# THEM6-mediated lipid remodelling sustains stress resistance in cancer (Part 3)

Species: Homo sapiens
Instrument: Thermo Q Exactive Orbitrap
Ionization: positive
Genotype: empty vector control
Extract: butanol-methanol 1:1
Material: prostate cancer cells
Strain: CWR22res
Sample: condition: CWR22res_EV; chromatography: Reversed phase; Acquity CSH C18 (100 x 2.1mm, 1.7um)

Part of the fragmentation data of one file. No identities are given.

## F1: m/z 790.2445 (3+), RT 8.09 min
179.336 6 | 180.929 5 | 184.073 100 | 223.319 5 | 237.079 15 | 299.060 17 | 355.069 37 | 359.029 10 | 371.100 36 | 373.966 6 | 429.087 17 | 445.117 8 | 503.110 10 | 1255.652 9

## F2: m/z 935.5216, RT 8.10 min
75.165 12 | 78.769 14 | 91.196 13 | 91.291 13 | 96.656 12 | 105.328 14 | 117.044 14 | 174.295 15 | 216.683 14 | 577.520 100

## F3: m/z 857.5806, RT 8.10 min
97.853 12 | 109.019 12 | 111.141 12 | 205.209 12 | 206.253 12 | 212.020 10 | 285.766 13 | 426.797 13 | 578.519 65 | 579.520 47 | 580.526 100 | 617.232 16 | 654.884 14

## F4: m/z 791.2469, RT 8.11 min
184.073 100 | 237.078 22 | 299.060 13 | 355.069 28 | 356.068 25 | 359.027 10 | 371.097 12 | 430.088 14 | 570.850 8

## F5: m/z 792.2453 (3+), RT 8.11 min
184.072 34 | 237.079 17 | 339.287 100 | 355.071 17 | 356.071 16 | 371.101 16 | 429.093 15 | 431.088 19 | 505.103 12 | 739.527 21 | 851.780 13 | 932.814 14 | 2098.021 19 | 2347.796 18

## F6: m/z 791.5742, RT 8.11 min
79.992 7 | 184.073 100 | 185.077 13 | 300.064 8 | 355.070 9 | 454.383 9 | 710.592 9

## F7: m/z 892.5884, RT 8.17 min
82.013 13 | 89.979 13 | 256.983 14 | 296.111 14 | 615.537 100 | 651.779 15 | 711.259 15

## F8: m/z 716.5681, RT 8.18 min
103.960 12 | 149.064 10 | 160.958 11 | 184.073 100 | 259.095 12 | 264.268 69 | 320.183 12 | 408.934 15 | 518.491 31 | 536.501 29 | 698.552 15

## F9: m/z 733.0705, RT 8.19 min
184.073 100 | 185.076 9

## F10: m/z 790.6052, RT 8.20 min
74.888 4 | 184.073 100 | 732.547 13 | 771.431 5

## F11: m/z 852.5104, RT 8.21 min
73.035 17 | 80.053 18 | 94.893 17 | 146.981 35 | 288.338 22 | 331.212 23 | 456.020 19 | 571.467 51 | 695.458 41 | 754.524 100

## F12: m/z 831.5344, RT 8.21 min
184.073 100 | 185.076 16 | 295.719 7 | 323.719 8 | 448.133 10 | 598.225 8 | 652.489 7 | 733.549 19 | 748.256 11 | 778.524 9

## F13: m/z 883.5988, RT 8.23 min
65.080 28 | 107.906 28 | 116.968 34 | 298.917 37 | 604.530 60 | 605.533 62 | 606.543 100 | 627.103 40

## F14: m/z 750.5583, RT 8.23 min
135.033 9 | 184.073 100 | 345.893 9 | 407.867 9 | 670.803 11 | 750.554 21

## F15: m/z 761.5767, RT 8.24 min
56.064 6 | 99.103 6 | 134.940 7 | 184.072 100 | 185.076 38 | 186.077 32 | 194.015 7 | 257.054 8 | 761.575 15

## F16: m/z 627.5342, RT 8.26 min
68.038 40 | 81.070 55 | 100.998 44 | 245.190 52 | 280.316 45 | 341.351 53 | 341.769 49 | 345.210 52 | 554.537 48 | 554.908 57 | 581.179 52 | 627.532 100

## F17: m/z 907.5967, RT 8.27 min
233.233 16 | 341.303 30 | 343.309 21 | 628.538 34 | 629.535 52 | 630.541 100 | 780.588 21 | 873.249 23

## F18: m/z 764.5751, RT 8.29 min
95.086 3 | 105.070 3 | 121.101 3 | 133.102 3 | 145.101 5 | 184.073 71 | 313.275 6 | 411.491 4 | 577.516 5 | 579.521 32 | 623.500 100 | 757.938 5 | 764.573 9

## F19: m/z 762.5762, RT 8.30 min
95.085 3 | 184.073 10 | 185.077 5 | 186.077 5 | 577.517 100

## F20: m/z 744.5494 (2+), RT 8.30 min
109.031 7 | 149.117 6 | 154.781 6 | 184.073 100 | 196.071 7 | 211.217 8 | 286.791 8 | 290.825 9 | 297.137 8 | 467.691 8 | 529.113 7 | 744.543 19 | 1423.813 9

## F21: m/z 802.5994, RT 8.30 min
74.047 7 | 84.032 7 | 89.065 6 | 184.073 100 | 304.729 8 | 389.083 9 | 392.672 9 | 405.384 7 | 465.417 8 | 481.529 7 | 500.513 8 | 520.302 7 | 748.264 8 | 758.557 21

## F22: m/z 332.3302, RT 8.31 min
56.066 5 | 103.852 4 | 116.126 5 | 149.059 26 | 203.805 7 | 218.266 6 | 332.330 100

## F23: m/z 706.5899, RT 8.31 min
184.073 100 | 185.076 4

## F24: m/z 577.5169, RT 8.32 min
56.064 94 | 57.028 79 | 97.047 76 | 120.990 100 | 169.127 100

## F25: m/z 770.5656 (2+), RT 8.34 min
154.469 5 | 184.073 100 | 197.194 5 | 274.703 6 | 298.753 6 | 442.715 6 | 512.193 6 | 701.080 7 | 706.018 7 | 722.475 7 | 740.708 6 | 770.562 30 | 793.080 6 | 927.839 6

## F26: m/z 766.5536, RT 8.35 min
184.073 20 | 339.286 3 | 577.517 100

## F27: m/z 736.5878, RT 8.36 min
184.073 100 | 185.076 8 | 186.077 7 | 736.581 11

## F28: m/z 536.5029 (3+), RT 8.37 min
250.253 8 | 262.252 100 | 280.264 11 | 299.061 34 | 300.062 5 | 415.037 8 | 488.480 5 | 500.484 13 | 503.109 12 | 518.492 73 | 650.407 4 | 862.052 4 | 1244.614 5 | 1277.622 4

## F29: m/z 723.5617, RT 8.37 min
112.975 7 | 179.047 7 | 183.983 7 | 184.073 100 | 185.076 42 | 186.078 36 | 210.237 7 | 263.184 7 | 333.970 9 | 352.371 8 | 359.254 10 | 360.261 17 | 446.136 8 | 525.416 8

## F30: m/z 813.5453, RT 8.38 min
104.956 5 | 125.966 5 | 136.130 6 | 203.179 10 | 207.943 6 | 307.131 6 | 341.305 26 | 342.308 27 | 627.532 11 | 628.537 100 | 701.798 6

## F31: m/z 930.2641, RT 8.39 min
71.988 19 | 280.874 21 | 530.082 24 | 653.543 100

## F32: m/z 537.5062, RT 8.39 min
82.931 12 | 145.826 14 | 149.044 17 | 167.057 15 | 216.985 16 | 262.252 67 | 263.254 100 | 300.062 36 | 306.821 13 | 337.300 14 | 519.497 25

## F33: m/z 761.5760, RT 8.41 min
184.073 100 | 185.076 39 | 186.077 27 | 761.576 9

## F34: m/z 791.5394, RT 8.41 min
184.073 100 | 185.076 12 | 606.544 3 | 650.521 14

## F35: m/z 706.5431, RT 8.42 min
184.073 100 | 185.076 11

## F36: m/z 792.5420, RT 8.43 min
184.073 100 | 185.076 18 | 186.077 5 | 603.535 6 | 651.517 6

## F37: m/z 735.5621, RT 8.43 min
58.916 5 | 67.970 5 | 119.142 6 | 144.872 7 | 163.919 7 | 184.073 100 | 185.076 33 | 186.077 30 | 515.217 9

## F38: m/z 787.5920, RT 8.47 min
56.061 5 | 113.051 6 | 153.936 7 | 184.073 100 | 185.076 41 | 186.077 37 | 187.081 9 | 351.779 7 | 702.825 7 | 704.382 8 | 787.583 10

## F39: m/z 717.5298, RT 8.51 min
184.073 100 | 576.505 4

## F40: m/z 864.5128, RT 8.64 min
97.960 20 | 102.009 17 | 103.095 19 | 339.290 28 | 625.520 100

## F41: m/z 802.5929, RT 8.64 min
176.963 10 | 184.072 100 | 222.871 9 | 461.905 9 | 518.380 9 | 560.173 10 | 608.773 9 | 620.508 9 | 641.044 10

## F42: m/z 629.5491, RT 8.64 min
57.056 53 | 66.953 51 | 141.076 66 | 242.014 60 | 629.549 100

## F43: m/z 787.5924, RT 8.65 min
147.115 6 | 184.073 100 | 185.076 41 | 186.077 27 | 264.074 5 | 787.585 9

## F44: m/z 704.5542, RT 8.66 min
65.492 5 | 66.414 6 | 85.369 6 | 91.295 7 | 123.885 7 | 147.482 6 | 168.929 6 | 184.073 100 | 216.624 7 | 331.455 7

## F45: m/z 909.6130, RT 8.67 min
91.932 34 | 400.726 41 | 408.783 38 | 431.007 40 | 446.152 39 | 477.883 37 | 631.547 73 | 632.554 100

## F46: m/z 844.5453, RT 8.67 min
184.073 100 | 438.957 8 | 676.028 9 | 746.560 13

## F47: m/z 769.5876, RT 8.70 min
65.893 3 | 86.096 10 | 90.064 3 | 112.842 4 | 146.981 20 | 183.106 4 | 184.073 100 | 185.076 15 | 586.485 16 | 710.473 12

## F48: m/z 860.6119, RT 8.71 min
163.072 7 | 184.073 100 | 308.925 11 | 452.174 10

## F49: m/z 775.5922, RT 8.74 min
184.073 100 | 185.076 37 | 186.077 22 | 256.095 5 | 375.452 5 | 385.272 28 | 386.276 34 | 390.276 7 | 391.278 8 | 581.553 5 | 775.585 9

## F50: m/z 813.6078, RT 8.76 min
60.894 8 | 69.935 8 | 79.024 9 | 80.912 9 | 184.072 100 | 185.077 28 | 186.078 17 | 267.092 11 | 327.843 11 | 551.717 13 | 714.243 13 | 813.598 15

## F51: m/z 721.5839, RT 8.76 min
111.131 4 | 184.073 100 | 185.076 23 | 186.078 15 | 285.242 9 | 286.246 5 | 310.785 4 | 313.272 10 | 386.458 5 | 394.991 4 | 524.475 10 | 575.354 4 | 591.467 4 | 710.712 5

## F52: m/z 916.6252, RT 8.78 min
85.101 28 | 295.753 26 | 308.897 31 | 337.300 29 | 408.240 29 | 430.177 28 | 456.226 27 | 594.538 29 | 639.565 100 | 801.123 33

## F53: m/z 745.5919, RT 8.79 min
54.295 4 | 69.757 4 | 71.309 4 | 91.292 5 | 94.620 4 | 175.536 5 | 184.073 100 | 185.076 19 | 193.068 4 | 196.675 4 | 364.584 4

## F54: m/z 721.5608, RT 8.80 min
139.093 4 | 184.073 100 | 185.076 33 | 186.077 26 | 285.241 21 | 286.246 18 | 289.814 5 | 313.272 22 | 314.275 21 | 330.985 5 | 523.478 5 | 524.472 34 | 574.371 6

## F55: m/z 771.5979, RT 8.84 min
53.895 6 | 54.062 6 | 59.996 5 | 73.097 6 | 136.946 7 | 184.073 100 | 185.076 35 | 186.077 21 | 195.881 7 | 250.965 7 | 258.052 7 | 317.817 7 | 548.224 7 | 771.595 15

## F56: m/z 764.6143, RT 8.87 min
96.945 5 | 184.072 100 | 243.918 6 | 284.353 5 | 405.882 6 | 522.627 6 | 547.011 6 | 578.173 6 | 579.523 5 | 703.022 7 | 764.604 8

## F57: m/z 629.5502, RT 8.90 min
66.930 43 | 78.019 41 | 86.100 41 | 175.838 45 | 178.157 45 | 341.304 100 | 442.162 52 | 467.938 60 | 629.543 75

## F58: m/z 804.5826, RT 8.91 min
184.073 100 | 804.592 6

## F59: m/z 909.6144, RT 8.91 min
111.118 11 | 196.777 14 | 222.221 13 | 292.766 13 | 341.301 25 | 342.307 38 | 343.309 15 | 391.810 14 | 630.553 61 | 631.551 40 | 632.555 100

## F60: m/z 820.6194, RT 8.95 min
184.073 100 | 820.615 6
